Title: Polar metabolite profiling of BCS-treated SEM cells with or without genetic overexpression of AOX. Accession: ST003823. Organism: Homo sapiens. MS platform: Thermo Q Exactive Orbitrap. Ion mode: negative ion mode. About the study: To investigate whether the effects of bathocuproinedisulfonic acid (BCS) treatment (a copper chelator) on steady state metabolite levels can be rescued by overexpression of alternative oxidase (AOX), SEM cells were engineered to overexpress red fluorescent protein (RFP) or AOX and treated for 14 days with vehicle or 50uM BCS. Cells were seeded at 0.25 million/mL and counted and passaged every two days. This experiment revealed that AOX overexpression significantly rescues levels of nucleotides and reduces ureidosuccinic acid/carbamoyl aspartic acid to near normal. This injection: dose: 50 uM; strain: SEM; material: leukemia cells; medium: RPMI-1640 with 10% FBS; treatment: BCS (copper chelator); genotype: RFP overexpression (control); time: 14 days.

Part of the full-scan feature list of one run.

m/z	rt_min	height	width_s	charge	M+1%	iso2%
179.056	2.27	1.6e5	7	-	-	-
127.076	2.27	1.5e5	25	-	-	-
185.028	2.27	1.3e5	7	-	-	-
514.284	2.27	1.2e5	7	1	36	-
178.981	2.27	1.0e5	7	-	-	-
111.045	2.27	8.1e4	12	-	-	-
98.967	2.27	7.1e4	44	-	-	-
318.985	2.29	2.4e5	7	-	-	-
449.048	2.29	1.5e5	6	1	26	-
171.103	2.29	8.0e5	16	1	10	-
276.011	2.29	4.7e5	5	2	24	-
178.983	2.29	2.8e5	6	-	-	-
163.076	2.29	2.4e5	7	-	-	-
150.019	2.29	1.6e5	7	-	-	-
185.987	2.29	1.3e5	54	-	-	-
159.103	2.29	1.1e5	28	-	-	-
112.985	2.29	9.7e4	34	-	-	-
334.091	2.29	9.7e4	5	-	-	-
381.091	2.29	9.4e4	6	-	-	-
263.150	2.29	7.9e4	4	-	-	-
148.986	2.29	7.6e4	7	-	-	-
459.974	2.29	7.3e4	3	-	-	-
277.511	2.29	7.3e4	4	-	-	-
412.973	2.29	7.1e4	6	-	-	-
217.042	2.29	6.9e4	6	-	-	-
281.161	2.29	6.8e4	6	-	-	-
213.113	2.29	6.2e4	18	-	-	-
480.975	2.31	7.3e5	3	1	26	35
254.013	2.31	2.1e5	4	-	-	-
336.996	2.31	1.4e5	6	1	27	-
434.023	2.31	8.3e4	4	-	-	-
285.126	2.31	6.4e4	4	-	-	-
152.989	2.32	1.4e6	7	-	-	-
176.035	2.32	1.3e6	6	-	-	-
126.995	2.32	1.1e6	6	-	-	-
197.012	2.32	7.0e5	6	-	-	-
207.012	2.32	5.2e5	7	-	-	-
183.102	2.32	5.2e5	6	-	-	-
157.087	2.32	4.5e5	12	-	-	-
162.014	2.32	4.4e5	6	-	-	-
178.009	2.32	3.8e5	6	-	-	-
256.155	2.32	3.5e5	4	1	17	-
133.012	2.32	3.3e5	6	-	-	-
443.037	2.32	3.1e5	4	1	23	-
221.999	2.32	2.9e5	6	-	-	-
110.991	2.32	2.9e5	6	-	-	-
185.082	2.32	2.7e5	33	-	-	-
177.031	2.32	2.7e5	7	-	-	-
120.004	2.32	2.4e5	6	-	-	-
169.087	2.32	2.2e5	12	-	-	-
122.025	2.32	2.2e5	9	-	-	-
146.025	2.32	2.1e5	9	-	-	-
189.001	2.32	2.1e5	6	-	-	-
421.017	2.32	1.9e5	5	-	-	-
232.024	2.32	1.9e5	3	-	-	-
191.005	2.32	1.8e5	6	-	-	-
241.084	2.32	1.7e5	4	-	-	-
270.044	2.32	1.7e5	3	-	-	-
219.023	2.32	1.5e5	4	-	-	-
423.965	2.32	1.4e5	4	1	10	-
525.963	2.32	1.3e5	9	-	-	-
471.992	2.32	1.3e5	3	-	-	-
301.974	2.32	1.2e5	9	-	-	-
302.990	2.32	1.2e5	4	-	-	-
154.087	2.32	1.1e5	7	-	-	-
123.008	2.32	1.1e5	23	-	-	-
545.973	2.32	1.1e5	5	-	-	-
193.992	2.32	1.1e5	7	-	-	-
173.082	2.32	1.1e5	13	-	-	-
220.025	2.32	9.8e4	6	-	-	-
330.001	2.32	9.4e4	3	-	-	-
125.061	2.32	9.1e4	27	-	-	-
529.997	2.32	8.7e4	6	-	-	-
413.953	2.32	8.6e4	14	-	-	-
149.042	2.32	8.4e4	9	-	-	-
351.003	2.32	8.3e4	3	-	-	-
137.940	2.32	8.3e4	21	-	-	-
464.302	2.32	7.6e4	3	-	-	-
229.145	2.32	7.6e4	4	-	-	-
315.181	2.32	7.0e4	4	-	-	-
582.973	2.32	6.8e4	4	-	-	-
581.924	2.32	6.7e4	4	-	-	-
399.048	2.32	6.7e4	4	-	-	-
245.139	2.32	6.3e4	3	-	-	-
515.981	2.34	1.0e6	4	1	27	13
373.991	2.34	4.2e5	6	1	17	8
258.171	2.34	1.8e5	6	-	-	-
549.950	2.34	1.5e5	6	1	25	-
518.050	2.34	1.3e5	3	-	-	-
237.051	2.34	1.2e5	3	-	-	-
306.967	2.34	9.1e4	5	-	-	-
428.002	2.34	8.2e4	3	-	-	-
526.165	2.34	7.1e4	3	-	-	-
461.041	2.34	7.0e4	4	-	-	-
214.145	2.34	1.1e6	6	-	-	-
306.985	2.34	6.1e5	5	1	13	7
257.981	2.34	5.6e5	3	-	-	-
260.028	2.34	4.9e5	6	2	34	-
490.881	2.34	4.4e5	4	1	25	30
173.118	2.34	4.1e5	7	-	-	-
333.013	2.34	3.8e5	3	1	16	-
237.124	2.34	3.5e5	33	1	16	-
646.987	2.34	3.2e5	3	1	22	-
242.013	2.34	2.5e5	3	-	-	-
131.071	2.34	2.0e5	9	-	-	-
254.698	2.34	1.9e5	5	-	-	-
184.961	2.34	1.9e5	4	-	-	-
575.995	2.34	1.6e5	3	-	-	-
536.095	2.34	1.3e5	6	1	29	-
347.034	2.34	1.1e5	4	-	-	-
237.134	2.34	1.0e5	3	-	-	-
241.144	2.34	9.8e4	6	-	-	-
435.032	2.34	8.6e4	6	-	-	-
426.937	2.34	8.1e4	5	-	-	-
215.092	2.34	7.8e4	15	-	-	-
116.035	2.34	7.0e4	23	-	-	-
260.992	2.34	6.7e4	4	-	-	-
519.068	2.36	6.0e5	6	1	27	-
429.022	2.36	1.0e5	6	1	16	-
541.050	2.36	8.3e4	6	1	42	-
260.034	2.37	2.3e5	8	-	-	-
577.123	2.37	1.2e5	6	1	22	11
742.954	2.37	8.1e4	8	-	-	-
243.160	2.37	7.5e4	9	-	-	-
93.034	2.39	3.0e5	24	-	-	-
127.040	2.39	7.5e4	11	-	-	-
399.015	2.41	6.9e4	8	-	-	-
75.009	2.42	1.2e6	141	-	-	-
187.061	2.42	1.0e5	36	-	-	-
172.991	2.44	1.0e5	11	-	-	-
662.982	2.44	8.1e4	11	1	35	17
111.020	2.44	6.8e4	11	-	-	-
151.040	2.47	4.6e5	29	-	-	-
80.965	2.47	4.3e5	176	-	-	-
178.984	2.47	3.5e5	18	-	-	-
118.041	2.47	7.5e4	36	-	-	-
113.061	2.47	6.9e4	27	-	-	-
211.098	2.47	6.7e4	6	-	-	-
422.996	2.49	8.1e5	3	1	19	-
379.007	2.49	7.9e5	3	-	-	-
646.987	2.49	1.9e5	5	-	-	-
333.014	2.49	1.2e5	6	-	-	-
350.975	2.49	9.8e4	4	-	-	-
137.024	2.49	1.6e5	21	-	-	-
136.016	2.49	1.0e5	12	-	-	-
151.001	2.49	9.1e4	11	-	-	-
337.991	2.51	1.8e5	12	-	-	-
605.970	2.52	7.1e5	12	1	30	-
383.976	2.52	3.6e5	14	-	-	-
290.990	2.52	2.3e5	12	-	-	-
96.970	2.52	1.6e5	97	-	-	-
426.956	2.52	1.5e5	11	-	-	-
172.142	2.52	7.0e4	15	-	-	-
182.987	2.54	1.3e6	15	1	8	5
179.000	2.54	4.4e5	17	-	-	-
148.988	2.54	2.9e5	20	-	-	-
148.986	2.54	1.1e5	6	-	-	-
607.968	2.54	1.0e5	12	1	18	-
222.972	2.54	1.0e5	10	-	-	-
149.009	2.54	9.6e4	20	-	-	-
100.985	2.54	9.3e4	15	-	-	-
167.038	2.54	7.2e4	12	-	-	-
306.019	2.54	7.1e4	14	-	-	-
211.134	2.54	6.3e4	6	-	-	-
382.984	2.57	6.6e5	14	-	-	-
165.019	2.57	3.8e5	108	-	-	-
183.995	2.57	1.4e5	15	-	-	-
154.015	2.57	9.3e4	17	-	-	-
130.017	2.57	7.8e4	24	-	-	-
199.134	2.57	7.7e4	26	-	-	-
627.954	2.59	6.8e4	15	1	35	13
178.984	2.59	4.8e5	33	-	-	-
171.066	2.59	1.5e5	77	-	-	-
151.000	2.59	8.6e4	9	-	-	-
218.984	2.59	7.5e4	8	-	-	-
258.921	2.59	6.9e4	12	-	-	-
383.986	2.59	6.5e4	12	-	-	-
379.006	2.62	4.8e5	3	1	16	-
422.996	2.62	4.0e5	3	1	22	-
178.928	2.62	2.4e5	20	-	-	-
74.991	2.62	2.1e5	108	-	-	-
148.945	2.62	1.6e5	15	-	-	-
180.999	2.62	1.4e5	9	-	-	-
646.987	2.62	1.1e5	3	-	-	-
149.044	2.62	9.6e4	8	-	-	-
384.980	2.62	8.1e4	13	-	-	-
163.077	2.62	8.1e4	14	-	-	-
92.025	2.62	7.1e4	8	-	-	-
213.077	2.62	7.0e4	9	-	-	-
141.056	2.62	6.9e4	8	-	-	-
135.971	2.64	1.5e5	14	-	-	-
123.045	2.64	8.3e4	11	-	-	-
155.108	2.64	6.3e4	15	-	-	-
470.949	2.67	1.3e5	35	-	-	-
115.004	2.67	9.7e4	29	-	-	-
93.019	2.67	8.9e4	49	-	-	-
284.956	2.67	8.2e4	23	-	-	-
179.055	2.69	2.5e5	8	-	-	-
143.071	2.69	2.4e5	92	-	-	-
200.002	2.69	2.0e5	18	-	-	-
222.973	2.69	1.3e5	6	-	-	-
262.974	2.69	1.3e5	10	-	-	-
112.988	2.69	1.3e5	71	-	-	-
93.001	2.69	1.1e5	30	-	-	-
200.174	2.69	7.2e4	8	-	-	-
145.014	2.69	6.6e4	33	-	-	-
372.065	2.69	6.6e4	21	-	-	-
109.041	2.69	6.4e4	12	-	-	-
448.966	2.72	1.4e6	48	-	-	-
413.942	2.72	6.9e5	18	1	14	12
83.014	2.72	3.9e5	9	-	-	-
371.061	2.72	1.7e5	11	-	-	-
410.960	2.72	1.4e5	20	-	-	-
98.025	2.72	1.1e5	21	-	-	-
534.994	2.72	8.5e4	14	-	-	-
196.007	2.72	8.0e4	12	-	-	-
220.147	2.72	6.8e4	3	-	-	-
127.015	2.72	6.6e4	11	-	-	-
261.937	2.75	1.1e6	14	-	-	-
170.009	2.75	2.1e5	9	-	-	-
179.058	2.75	1.5e5	15	-	-	-
151.001	2.75	1.1e5	18	-	-	-
183.983	2.75	1.1e5	14	-	-	-
337.980	2.75	1.0e5	15	-	-	-
389.986	2.75	1.0e5	15	-	-	-
123.008	2.75	9.8e4	8	-	-	-
127.040	2.75	8.2e4	26	-	-	-
133.017	2.75	7.9e4	18	-	-	-
173.045	2.75	7.1e4	9	-	-	-
126.011	2.77	8.5e5	15	-	-	-
148.988	2.77	3.0e5	17	-	-	-
128.009	2.77	2.8e5	15	-	-	-
180.996	2.77	2.8e5	60	-	-	-
310.003	2.77	2.6e5	12	-	-	-
148.945	2.77	1.5e5	9	-	-	-
223.980	2.77	1.5e5	62	-	-	-
131.035	2.77	1.3e5	84	-	-	-
262.940	2.77	9.2e4	10	-	-	-
135.045	2.77	8.2e4	15	-	-	-
382.948	2.77	7.9e4	9	-	-	-
182.009	2.77	7.4e4	12	-	-	-
179.000	2.80	5.4e5	62	-	-	-
179.989	2.80	3.6e5	54	-	-	-
178.928	2.80	2.4e5	8	-	-	-
148.023	2.80	2.4e5	68	-	-	-
384.963	2.80	2.1e5	14	-	-	-
192.067	2.80	1.7e5	32	-	-	-
72.009	2.80	1.7e5	9	-	-	-
714.927	2.80	1.6e5	26	-	-	-
549.950	2.80	1.5e5	17	-	-	-
137.036	2.80	1.4e5	69	-	-	-
150.998	2.80	1.3e5	17	-	-	-
96.977	2.80	1.1e5	23	-	-	-
194.007	2.80	7.1e4	18	-	-	-
114.019	2.80	6.8e4	23	-	-	-
469.956	2.82	2.1e5	41	-	-	-
170.990	2.82	1.2e5	5	-	-	-
429.022	2.82	1.0e5	11	-	-	-
159.066	2.82	9.4e4	20	-	-	-
484.926	2.84	1.3e5	35	1	28	-
446.907	2.84	7.5e4	51	-	-	-
447.036	2.84	7.4e4	45	-	-	-
122.007	2.85	7.1e5	50	-	-	-
260.028	2.85	4.6e5	21	-	-	-
76.970	2.85	2.2e5	63	-	-	-
127.004	2.85	1.1e5	42	-	-	-
446.920	2.87	6.6e4	27	-	-	-
136.994	2.87	1.2e6	63	-	-	-
194.011	2.87	1.0e6	87	-	-	-
149.994	2.87	3.4e5	62	-	-	-
379.007	2.87	1.7e5	5	-	-	-
244.946	2.87	1.4e5	21	-	-	-
130.017	2.87	1.3e5	17	-	-	-
179.005	2.87	1.0e5	12	-	-	-
306.966	2.87	9.8e4	22	-	-	-
219.969	2.87	9.6e4	50	-	-	-
139.994	2.87	8.4e4	6	-	-	-
434.070	2.89	8.4e4	47	-	-	-
442.932	2.90	5.8e5	26	1	20	-
224.986	2.90	1.9e5	9	-	-	-
149.043	2.90	1.7e5	8	-	-	-
151.005	2.90	1.3e5	54	-	-	-
157.051	2.90	1.2e5	78	-	-	-
248.080	2.90	8.8e4	6	-	-	-
116.035	2.90	7.8e4	20	-	-	-
259.532	2.92	1.4e6	25	-	-	-
449.970	2.92	2.8e5	46	-	-	-
139.023	2.92	1.6e5	35	-	-	-
170.991	2.92	1.0e5	6	-	-	-
96.977	2.92	7.9e4	8	-	-	-
155.071	2.92	7.6e4	15	-	-	-
468.953	2.95	1.2e6	42	-	-	-
224.978	2.95	9.2e5	54	-	-	-
122.995	2.95	4.7e5	69	-	-	-
353.049	2.95	4.4e5	12	-	-	-
179.991	2.95	4.2e5	63	-	-	-
105.019	2.95	2.5e5	71	-	-	-
165.997	2.95	2.3e5	51	-	-	-
110.025	2.95	1.8e5	83	-	-	-
148.946	2.95	1.6e5	9	-	-	-
190.054	2.95	1.4e5	21	-	-	-
184.991	2.95	1.2e5	11	-	-	-
178.051	2.95	1.2e5	12	-	-	-
440.955	2.95	1.1e5	26	-	-	-
444.928	2.95	8.8e4	30	-	-	-
282.252	2.95	7.1e4	9	-	-	-
500.921	2.97	1.0e5	39	-	-	-
166.015	2.97	8.4e4	11	-	-	-
163.077	2.97	6.9e4	14	-	-	-
178.984	3.00	5.7e5	26	-	-	-
148.988	3.00	3.1e5	11	-	-	-
133.994	3.00	2.9e5	60	-	-	-
76.970	3.00	2.1e5	11	-	-	-
151.001	3.00	1.1e5	12	-	-	-
96.999	3.00	9.8e4	8	-	-	-
139.994	3.00	6.5e4	12	-	-	-
133.017	3.00	6.3e4	9	-	-	-
519.068	3.02	4.9e5	25	-	-	-
368.966	3.02	2.9e5	17	-	-	-
533.991	3.02	2.5e5	14	-	-	-
260.034	3.02	2.0e5	20	-	-	-
260.530	3.02	1.4e5	9	2	25	-
133.087	3.02	1.2e5	12	-	-	-
207.995	3.02	1.1e5	33	-	-	-
846.593	3.02	9.3e4	8	-	-	-
183.102	3.02	8.0e4	15	-	-	-
173.118	3.02	6.6e4	8	-	-	-
521.991	3.05	6.3e5	20	-	-	-
166.985	3.05	2.9e5	74	-	-	-
407.002	3.05	2.8e5	26	-	-	-
492.876	3.05	2.5e5	24	-	-	-
145.051	3.05	1.5e5	80	-	-	-
123.008	3.05	1.1e5	6	-	-	-
523.988	3.05	8.2e4	18	-	-	-
346.981	3.05	7.3e4	21	-	-	-
154.087	3.05	7.1e4	9	-	-	-
113.036	3.05	6.6e4	9	-	-	-
225.149	3.05	6.5e4	3	-	-	-
522.853	3.07	8.6e4	28	-	-	-
148.946	3.07	1.6e5	30	-	-	-
520.071	3.07	1.4e5	29	-	-	-
222.993	3.07	1.3e5	6	-	-	-
536.094	3.07	1.1e5	26	-	-	-
541.050	3.07	9.4e4	24	-	-	-
354.052	3.07	8.7e4	14	-	-	-
137.024	3.07	8.3e4	21	-	-	-
397.947	3.10	1.4e6	23	-	-	-
490.881	3.10	9.9e5	38	1	18	-
148.988	3.10	3.3e5	18	-	-	-
415.007	3.10	1.9e5	22	-	-	-
399.943	3.10	1.7e5	21	-	-	-
199.982	3.10	1.6e5	20	-	-	-
153.991	3.10	1.6e5	12	-	-	-
222.970	3.10	1.5e5	12	-	-	-
522.994	3.10	1.5e5	20	-	-	-
742.954	3.10	1.2e5	11	-	-	-
122.033	3.10	1.2e5	23	-	-	-
169.098	3.10	1.2e5	17	-	-	-
577.123	3.10	1.2e5	28	-	-	-
348.978	3.10	1.0e5	15	2	40	-
129.030	3.10	9.7e4	78	-	-	-
199.961	3.10	7.9e4	9	-	-	-
122.002	3.12	5.2e5	79	-	-	-
185.112	3.12	1.7e5	30	-	-	-
156.959	3.12	1.4e5	9	-	-	-
254.013	3.12	1.1e5	23	-	-	-
96.977	3.12	9.5e4	8	-	-	-
371.017	3.12	7.7e4	17	-	-	-
254.067	3.12	7.6e4	17	-	-	-
110.991	3.15	4.6e5	11	-	-	-
298.003	3.15	2.2e5	18	1	23	-
145.014	3.15	9.3e4	15	-	-	-
89.027	3.17	8.8e4	6	-	-	-
106.995	3.17	7.1e4	9	-	-	-
383.966	3.20	8.1e5	27	1	19	-
379.991	3.20	4.1e5	18	-	-	-
186.114	3.20	2.6e5	35	-	-	-
480.891	3.20	1.8e5	21	-	-	-
292.974	3.20	1.6e5	12	-	-	-
115.004	3.20	1.0e5	12	-	-	-
137.997	3.20	8.8e4	54	-	-	-
225.981	3.20	8.6e4	3	-	-	-
159.066	3.20	7.9e4	9	-	-	-
279.233	3.20	6.9e4	5	-	-	-
257.030	3.22	7.5e4	5	-	-	-
123.986	3.22	2.6e5	45	-	-	-
135.945	3.22	1.6e5	93	-	-	-
299.044	3.22	8.7e4	18	-	-	-
369.969	3.22	6.8e4	26	-	-	-
128.035	3.25	3.2e5	97	-	-	-
149.009	3.25	1.2e5	33	-	-	-
117.056	3.25	9.8e4	15	-	-	-
399.005	3.25	8.0e4	6	-	-	-
241.144	3.25	7.5e4	4	-	-	-
324.976	3.25	6.6e4	14	-	-	-
100.985	3.25	6.5e4	15	-	-	-
321.965	3.27	7.7e5	13	-	-	-
413.959	3.27	4.7e5	16	-	-	-
287.997	3.27	4.0e5	18	-	-	-
204.981	3.27	3.1e5	15	-	-	-
